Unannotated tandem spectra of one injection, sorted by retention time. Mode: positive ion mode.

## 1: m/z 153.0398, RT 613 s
Ion m/z: 108.057, 107.048, 105.042, 95.052, 79.052, 77.039
relative abundance: 7, 100, 8, 6, 23, 39

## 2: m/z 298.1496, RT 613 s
Ion m/z: 182.052, 181.050, 164.040, 163.039, 154.056, 153.054, 135.045, 121.027, 107.049, 99.044
relative abundance: 8, 72, 8, 59, 11, 100, 16, 20, 37, 9

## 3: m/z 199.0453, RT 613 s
Ion m/z: 153.054, 135.044, 131.103, 121.027, 108.049, 107.048, 99.046, 79.053, 77.037, 71.050
relative abundance: 8, 14, 5, 16, 9, 100, 12, 7, 20, 6

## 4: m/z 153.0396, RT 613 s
Ion m/z: 108.053, 107.871, 107.048, 105.045, 95.050, 81.031, 79.054, 78.043, 77.038
relative abundance: 11, 5, 100, 8, 8, 9, 31, 8, 70

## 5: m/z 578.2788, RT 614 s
Ion m/z: 298.163, 281.137, 264.130, 263.127, 245.117, 200.064, 199.060, 182.053, 181.049, 153.054
relative abundance: 7, 28, 6, 33, 6, 10, 100, 7, 80, 5

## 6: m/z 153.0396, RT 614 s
Ion m/z: 108.052, 107.049, 105.043, 95.049, 79.054, 77.038
relative abundance: 10, 100, 7, 9, 32, 67

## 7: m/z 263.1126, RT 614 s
Ion m/z: 189.055, 171.115, 161.060, 133.064, 131.086, 107.085, 107.049, 105.071, 93.070, 79.053
relative abundance: 40, 27, 100, 47, 28, 29, 99, 48, 83, 34

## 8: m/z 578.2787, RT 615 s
Ion m/z: 298.164, 282.141, 281.137, 263.127, 245.117, 200.063, 199.059, 182.053, 181.049, 153.054
relative abundance: 5, 5, 27, 32, 5, 9, 100, 6, 80, 5

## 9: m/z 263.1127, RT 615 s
Ion m/z: 189.053, 161.059, 143.086, 133.063, 131.085, 107.084, 107.049, 105.070, 93.070, 79.054
relative abundance: 44, 100, 25, 42, 28, 25, 94, 36, 74, 36

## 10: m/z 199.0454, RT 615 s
Ion m/z: 153.062, 142.079, 135.043, 121.030, 111.044, 107.049, 99.044, 79.054, 77.036, 71.047
relative abundance: 7, 7, 15, 20, 7, 100, 19, 15, 9, 8

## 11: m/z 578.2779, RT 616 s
Ion m/z: 298.164, 282.142, 281.138, 264.128, 263.127, 245.118, 200.064, 199.060, 182.053, 181.049
relative abundance: 7, 5, 25, 5, 31, 5, 7, 100, 7, 76

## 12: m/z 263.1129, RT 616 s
Ion m/z: 189.055, 161.059, 159.080, 133.064, 131.086, 121.101, 107.049, 105.069, 93.070, 79.054
relative abundance: 44, 100, 29, 42, 33, 29, 100, 48, 77, 29

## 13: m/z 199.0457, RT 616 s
Ion m/z: 155.083, 153.058, 135.045, 121.029, 108.050, 107.049, 99.043, 79.060, 77.036, 71.048
relative abundance: 6, 6, 19, 20, 6, 100, 21, 6, 24, 7

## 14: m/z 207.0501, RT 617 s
Ion m/z: 161.058, 133.066, 115.056, 107.050, 105.069, 99.008, 93.069, 91.055, 79.054, 77.037
relative abundance: 20, 22, 24, 100, 32, 12, 31, 20, 75, 27

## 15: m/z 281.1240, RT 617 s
Ion m/z: 181.049, 163.039, 161.061, 154.056, 153.054, 135.044, 123.118, 121.028, 107.049, 85.064
relative abundance: 59, 63, 8, 9, 100, 30, 7, 21, 51, 7

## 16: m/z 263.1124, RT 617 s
Ion m/z: 189.054, 161.059, 143.087, 133.065, 121.103, 107.049, 105.070, 93.070, 91.054, 79.054
relative abundance: 37, 100, 34, 43, 33, 100, 47, 76, 38, 36

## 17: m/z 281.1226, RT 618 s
Ion m/z: 181.050, 163.038, 154.056, 153.054, 135.044, 121.029, 107.049, 99.043, 85.065, 83.049
relative abundance: 62, 57, 10, 100, 28, 29, 48, 9, 9, 10

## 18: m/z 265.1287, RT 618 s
Ion m/z: 161.060, 131.083, 123.116, 107.048, 105.070, 93.069, 83.049, 81.069, 79.054, 69.069
relative abundance: 92, 44, 64, 100, 74, 82, 55, 44, 49, 61

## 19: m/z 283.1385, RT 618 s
Ion m/z: 182.051, 181.048, 163.042, 154.058, 153.053, 135.044, 123.115, 121.029, 107.050, 83.049
relative abundance: 12, 57, 38, 23, 100, 33, 34, 17, 35, 30

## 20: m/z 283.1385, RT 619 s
Ion m/z: 181.051, 163.038, 154.058, 153.055, 123.117, 121.029, 107.050, 99.042, 83.049, 69.069
relative abundance: 49, 73, 19, 100, 50, 20, 37, 16, 32, 23

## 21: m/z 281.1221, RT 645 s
Ion m/z: 181.050, 163.039, 153.052, 139.037, 135.043, 121.105, 107.048, 85.063, 83.050, 83.014
relative abundance: 22, 57, 10, 14, 28, 10, 12, 9, 100, 9

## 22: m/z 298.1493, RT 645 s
Ion m/z: 182.055, 181.048, 163.039, 161.063, 153.051, 139.038, 135.043, 107.047, 85.065, 83.048
relative abundance: 16, 100, 100, 17, 14, 94, 51, 14, 17, 35

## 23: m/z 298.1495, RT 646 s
Ion m/z: 199.059, 181.049, 163.039, 161.062, 139.039, 135.043, 133.065, 107.052, 85.065, 83.050
relative abundance: 7, 71, 100, 14, 72, 37, 8, 11, 8, 13

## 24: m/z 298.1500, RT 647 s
Ion m/z: 181.050, 164.041, 163.039, 161.060, 139.039, 136.047, 135.044, 107.050, 85.064, 83.052
relative abundance: 61, 10, 100, 15, 80, 6, 32, 13, 13, 7

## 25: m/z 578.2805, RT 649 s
Ion m/z: 298.162, 281.136, 264.131, 263.127, 207.065, 200.062, 199.060, 182.052, 181.050, 83.085
relative abundance: 16, 18, 10, 62, 11, 14, 100, 9, 94, 13

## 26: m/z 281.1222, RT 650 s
Ion m/z: 181.050, 163.039, 161.063, 139.038, 135.043, 133.063, 107.049, 105.071, 85.063, 83.049
relative abundance: 52, 100, 14, 33, 71, 10, 31, 12, 24, 28

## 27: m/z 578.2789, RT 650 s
Ion m/z: 298.163, 281.139, 264.129, 263.128, 245.117, 207.064, 200.064, 199.060, 181.049, 83.085
relative abundance: 16, 19, 8, 59, 9, 12, 9, 100, 82, 16

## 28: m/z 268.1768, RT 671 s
Ion m/z: 152.076, 151.074, 135.083, 123.115, 123.079, 121.099, 95.011, 81.073, 81.033, 69.070
relative abundance: 17, 100, 8, 24, 10, 7, 12, 7, 10, 10

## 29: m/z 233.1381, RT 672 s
Ion m/z: 165.090, 159.116, 123.115, 95.087, 95.013, 93.072, 81.069, 81.037, 79.051, 69.070
relative abundance: 6, 5, 46, 6, 100, 6, 39, 7, 6, 54

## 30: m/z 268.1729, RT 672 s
Ion m/z: 165.087, 152.081, 151.075, 123.116, 123.081, 109.065, 95.011, 81.069, 69.071
relative abundance: 7, 11, 100, 18, 6, 8, 11, 8, 8

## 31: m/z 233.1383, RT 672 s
Ion m/z: 123.116, 121.101, 95.047, 95.012, 83.048, 81.069, 81.032, 79.051, 69.069, 67.054
relative abundance: 38, 10, 7, 100, 7, 49, 11, 8, 54, 10

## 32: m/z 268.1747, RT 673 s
Ion m/z: 177.088, 152.077, 151.076, 123.117, 123.078, 109.066, 95.012, 81.069, 81.032, 69.069
relative abundance: 8, 11, 100, 14, 15, 12, 11, 12, 9, 8

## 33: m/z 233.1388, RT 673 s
Ion m/z: 123.117, 96.016, 95.087, 95.013, 93.070, 81.069, 81.032, 79.053, 69.069, 67.056
relative abundance: 44, 6, 9, 100, 7, 46, 8, 12, 47, 8

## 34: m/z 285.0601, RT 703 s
Ion m/z: 270.050, 242.061, 210.166, 153.018, 133.068
relative abundance: 100, 34, 21, 33, 22

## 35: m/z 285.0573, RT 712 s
Ion m/z: 270.053, 242.093, 242.056, 145.027, 95.099, 69.069
relative abundance: 100, 53, 71, 65, 64, 40

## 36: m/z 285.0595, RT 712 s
Ion m/z: 270.046, 242.183, 242.047
relative abundance: 100, 51, 42

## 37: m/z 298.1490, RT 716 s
Ion m/z: 199.058, 181.049, 163.040, 153.052, 141.055, 139.039, 121.028, 107.049, 99.044, 93.070
relative abundance: 22, 43, 21, 47, 22, 22, 32, 24, 100, 17

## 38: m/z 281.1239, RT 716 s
Ion m/z: 157.100, 125.072, 121.102, 121.065, 107.082, 105.070, 99.042, 93.068, 81.069, 79.052
relative abundance: 16, 16, 56, 17, 37, 100, 42, 78, 71, 37

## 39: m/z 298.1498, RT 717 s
Ion m/z: 199.062, 181.049, 163.040, 153.056, 141.053, 139.038, 135.045, 121.028, 107.048, 99.044
relative abundance: 31, 62, 32, 29, 25, 33, 15, 40, 20, 100

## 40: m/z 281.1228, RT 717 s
Ion m/z: 121.100, 119.085, 107.088, 107.049, 105.069, 99.044, 93.071, 91.052, 81.070, 79.054
relative abundance: 67, 23, 21, 26, 100, 67, 63, 26, 90, 33

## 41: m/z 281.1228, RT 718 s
Ion m/z: 131.084, 121.100, 119.084, 107.086, 107.047, 105.070, 99.043, 93.070, 81.069, 79.054
relative abundance: 19, 55, 19, 24, 21, 100, 50, 77, 75, 41

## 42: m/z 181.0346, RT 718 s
Ion m/z: 165.081, 125.079, 107.048, 95.049, 79.053, 77.039, 72.052, 67.054, 55.018
relative abundance: 6, 7, 100, 26, 16, 27, 6, 7, 5

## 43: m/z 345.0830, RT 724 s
Ion m/z: 330.066, 329.181, 329.066, 321.151, 308.193, 300.113, 287.155, 284.064, 246.166, 242.054
relative abundance: 68, 20, 100, 22, 26, 22, 24, 76, 26, 21

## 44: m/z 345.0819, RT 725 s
Ion m/z: 330.074, 329.067, 284.069, 225.074, 215.096, 137.050, 87.043
relative abundance: 89, 100, 34, 18, 20, 21, 24

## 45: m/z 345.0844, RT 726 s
Ion m/z: 330.082, 329.069, 284.194, 284.056, 119.083
relative abundance: 66, 100, 20, 39, 19

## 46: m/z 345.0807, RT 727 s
Ion m/z: 330.077, 329.062, 314.079, 313.082, 312.071, 303.062, 284.071, 178.033, 155.108
relative abundance: 94, 100, 17, 26, 19, 17, 21, 18, 17

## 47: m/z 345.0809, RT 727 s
Ion m/z: 330.079, 329.063, 316.053, 301.075, 284.068, 198.111, 81.066
relative abundance: 46, 100, 23, 21, 32, 24, 16

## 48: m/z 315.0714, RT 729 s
Ion m/z: 301.062, 300.062, 272.062
relative abundance: 19, 100, 11

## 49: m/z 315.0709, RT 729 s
Ion m/z: 301.066, 300.061, 272.064
relative abundance: 23, 100, 10

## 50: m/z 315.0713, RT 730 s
Ion m/z: 302.068, 301.063, 300.060, 272.220, 272.069, 200.098
relative abundance: 7, 17, 100, 5, 13, 4

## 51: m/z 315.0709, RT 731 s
Ion m/z: 302.067, 301.070, 300.062, 272.069, 151.048
relative abundance: 8, 30, 100, 8, 5

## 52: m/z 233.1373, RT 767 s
Ion m/z: 175.111, 147.117, 123.120, 105.072, 96.019, 95.013, 93.068, 81.069, 81.049, 69.069
relative abundance: 9, 16, 30, 10, 12, 100, 7, 52, 10, 48

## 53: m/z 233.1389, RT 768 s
Ion m/z: 124.121, 123.115, 105.069, 96.018, 95.084, 95.012, 81.069, 81.032, 79.053, 69.069
relative abundance: 8, 39, 9, 8, 7, 100, 42, 8, 8, 51

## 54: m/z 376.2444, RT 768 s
Ion m/z: 358.247, 303.198, 302.187, 293.191, 292.201, 275.170, 263.104, 210.113, 209.126, 208.155
relative abundance: 24, 16, 100, 69, 56, 14, 12, 24, 47, 12

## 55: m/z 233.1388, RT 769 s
Ion m/z: 165.090, 123.116, 105.068, 95.086, 95.012, 81.070, 81.032, 79.053, 69.069, 67.054
relative abundance: 8, 41, 8, 7, 100, 45, 11, 8, 49, 6

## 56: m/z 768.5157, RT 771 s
Ion m/z: 395.276, 394.281, 393.285, 377.268, 376.258
relative abundance: 5, 21, 73, 29, 100

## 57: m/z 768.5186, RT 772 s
Ion m/z: 395.290, 394.284, 393.285, 377.258, 376.257
relative abundance: 4, 29, 68, 23, 100

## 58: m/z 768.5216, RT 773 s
Ion m/z: 394.282, 393.285, 378.274, 377.259, 376.259
relative abundance: 26, 78, 4, 25, 100

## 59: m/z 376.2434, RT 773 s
Ion m/z: 358.248, 303.186, 302.185, 294.191, 293.189, 292.200, 275.168, 218.132, 210.113, 209.128
relative abundance: 16, 17, 100, 14, 67, 84, 21, 11, 6, 37

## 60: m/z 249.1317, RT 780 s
Ion m/z: 152.077, 151.073, 133.070, 121.100, 109.068, 105.068, 95.013, 85.065, 83.049, 81.068
relative abundance: 8, 17, 7, 13, 9, 7, 44, 11, 100, 7

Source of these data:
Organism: Eremophila veronica
Acquired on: micrOTOF-Q II
Preparation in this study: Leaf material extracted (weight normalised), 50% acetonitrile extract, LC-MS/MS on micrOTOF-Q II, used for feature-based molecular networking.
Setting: eremean
Material: leaf extract
Phylogenetic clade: h3
Title: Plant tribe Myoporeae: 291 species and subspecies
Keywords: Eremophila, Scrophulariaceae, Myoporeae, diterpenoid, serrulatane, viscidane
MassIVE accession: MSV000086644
